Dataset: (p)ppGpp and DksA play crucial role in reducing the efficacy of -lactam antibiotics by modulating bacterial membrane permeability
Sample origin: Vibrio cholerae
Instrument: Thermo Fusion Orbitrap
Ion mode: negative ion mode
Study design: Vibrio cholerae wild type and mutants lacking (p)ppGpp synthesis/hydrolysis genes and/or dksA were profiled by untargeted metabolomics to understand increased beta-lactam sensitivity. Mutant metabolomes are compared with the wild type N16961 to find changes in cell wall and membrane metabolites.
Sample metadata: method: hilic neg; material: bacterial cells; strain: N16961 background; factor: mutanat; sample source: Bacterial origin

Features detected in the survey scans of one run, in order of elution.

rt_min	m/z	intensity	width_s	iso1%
8.35	111.0086	5.8e3	163	-
8.35	426.8518	5.8e3	81	-
8.35	173.1182	5.2e3	128	-
8.38	270.9161	1.2e4	362	-
8.38	346.9283	5.7e3	152	-
8.38	135.8947	5.5e3	67	-
8.38	135.0307	4.9e3	12	-
8.38	352.2132	4.9e3	64	-
8.38	172.0628	4.9e3	28	-
8.41	476.8815	6.4e3	25	-
8.41	158.1266	4.8e3	32	-
8.44	98.9667	5.1e4	53	-
8.44	473.2184	5.9e3	78	-
8.44	172.1060	5.1e3	16	-
8.44	257.2399	4.6e3	89	-
8.47	130.0872	2.0e4	533	-
8.47	282.2522	8.6e3	25	-
8.47	221.0668	5.5e3	76	-
8.47	474.8000	5.2e3	76	-
8.50	330.8147	9.8e3	131	-
8.50	245.0547	6.6e3	9	-
8.50	535.0848	6.0e3	90	-
8.50	108.0215	5.2e3	16	-
8.50	181.0093	4.6e3	19	-
8.53	243.0754	5.0e4	12	9
8.53	227.1014	4.7e4	12	8
8.53	165.0192	2.4e4	742	-
8.53	219.0309	2.4e4	14	-
8.53	203.0569	2.1e4	14	-
8.53	246.0499	1.1e4	16	-
8.53	221.0279	9.5e3	12	-
8.53	230.0760	9.2e3	14	-
8.53	205.0539	7.6e3	9	-
8.53	329.1599	5.4e3	7	-
8.53	185.0907	5.2e3	19	-
8.56	134.0471	4.5e4	58	-
8.56	143.9154	7.6e3	78	-
8.56	146.0951	6.3e3	7	-
8.56	406.9495	5.2e3	197	-
8.56	177.0920	5.0e3	198	-
